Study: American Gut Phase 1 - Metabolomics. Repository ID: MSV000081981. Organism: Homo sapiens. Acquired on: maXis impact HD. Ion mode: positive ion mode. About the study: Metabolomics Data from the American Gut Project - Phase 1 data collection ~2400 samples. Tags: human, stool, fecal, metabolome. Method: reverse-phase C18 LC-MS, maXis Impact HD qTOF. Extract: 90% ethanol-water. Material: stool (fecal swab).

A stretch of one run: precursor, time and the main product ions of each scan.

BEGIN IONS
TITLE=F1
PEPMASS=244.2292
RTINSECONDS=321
244.228 100
202.222 21
227.205 10
242.284 8
106.038 8
127.106 8
185.122 7
186.120 7
107.088 7
123.122 7
143.142 7
229.201 6
226.210 6
185.082 6
210.979 5
85.103 5
109.101 4
END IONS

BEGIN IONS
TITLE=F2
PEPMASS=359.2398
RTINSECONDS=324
357.145 100
359.242 79
339.259 19
149.129 15
357.285 15
163.075 14
197.132 12
286.995 10
135.115 10
147.081 10
223.168 9
313.217 9
190.175 8
229.205 8
312.007 8
91.051 8
275.196 8
159.077 8
END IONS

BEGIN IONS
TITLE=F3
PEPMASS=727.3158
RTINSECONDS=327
727.315 100
725.331 83
667.297 29
225.164 25
668.299 19
413.270 18
257.133 13
197.134 13
665.312 12
357.153 11
274.166 11
187.041 10
487.230 10
707.294 9
387.140 9
129.100 8
146.107 8
179.086 8
END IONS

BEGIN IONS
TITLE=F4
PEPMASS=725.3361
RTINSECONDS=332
725.345 100
665.309 37
605.296 36
371.159 22
667.292 20
668.298 19
365.209 19
723.342 18
305.189 17
720.614 17
485.264 16
175.139 15
722.349 15
279.821 14
197.142 13
299.175 13
345.218 13
177.128 13
END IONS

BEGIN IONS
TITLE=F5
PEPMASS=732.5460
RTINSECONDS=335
732.553 100
89.061 29
715.535 29
435.215 27
371.217 26
371.180 25
198.138 23
115.077 21
171.115 20
173.091 19
201.123 19
221.145 19
425.330 19
616.659 19
683.913 19
117.084 18
165.090 18
133.066 18
END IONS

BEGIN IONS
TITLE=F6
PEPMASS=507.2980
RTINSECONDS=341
120.083 100
360.229 60
213.159 39
267.151 37
247.148 27
458.177 24
507.296 22
440.161 21
233.163 20
367.221 20
295.141 19
408.234 19
442.164 18
481.140 15
144.061 15
86.095 14
480.337 14
504.345 14
END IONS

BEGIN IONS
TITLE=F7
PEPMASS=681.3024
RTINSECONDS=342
681.306 100
621.286 24
621.327 21
145.101 20
481.255 18
679.462 17
661.376 15
199.043 15
563.322 15
344.229 13
412.274 13
337.234 12
353.246 12
532.999 12
606.447 10
660.381 10
185.030 10
567.295 10
END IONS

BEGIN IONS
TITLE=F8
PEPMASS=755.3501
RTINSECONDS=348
755.349 100
753.359 77
695.328 20
696.354 13
171.115 12
633.323 12
693.343 12
694.354 11
751.365 11
151.111 11
133.084 11
634.326 11
455.230 10
751.409 10
575.298 10
157.111 9
753.497 9
395.230 9
END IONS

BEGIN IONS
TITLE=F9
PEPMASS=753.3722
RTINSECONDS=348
753.369 100
89.061 20
695.319 19
515.264 16
673.348 15
146.107 15
253.203 12
695.354 12
751.387 12
575.275 12
254.200 11
313.218 11
635.308 11
433.246 10
696.369 10
173.136 10
693.350 9
633.330 8
END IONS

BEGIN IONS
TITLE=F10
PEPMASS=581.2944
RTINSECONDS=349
581.297 100
133.087 36
521.278 34
461.251 28
177.114 12
254.171 12
281.187 11
542.882 11
399.268 11
579.279 10
401.237 10
579.396 9
507.311 9
201.164 8
578.393 8
183.063 8
342.707 8
400.479 8
END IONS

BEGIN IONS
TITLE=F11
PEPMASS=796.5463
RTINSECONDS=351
796.548 100
794.392 7
371.165 6
793.480 6
497.308 5
205.108 5
733.183 4
310.038 4
674.712 4
703.668 4
245.163 4
617.331 4
793.431 4
794.481 4
735.343 4
676.437 4
793.574 4
557.828 4
END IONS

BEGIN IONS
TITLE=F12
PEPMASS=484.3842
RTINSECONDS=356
467.358 100
484.389 67
468.369 42
89.061 33
327.199 33
133.086 29
177.165 14
177.114 11
85.099 9
221.142 7
341.164 7
467.853 7
239.155 6
442.338 6
99.118 6
442.227 6
443.131 6
109.066 6
END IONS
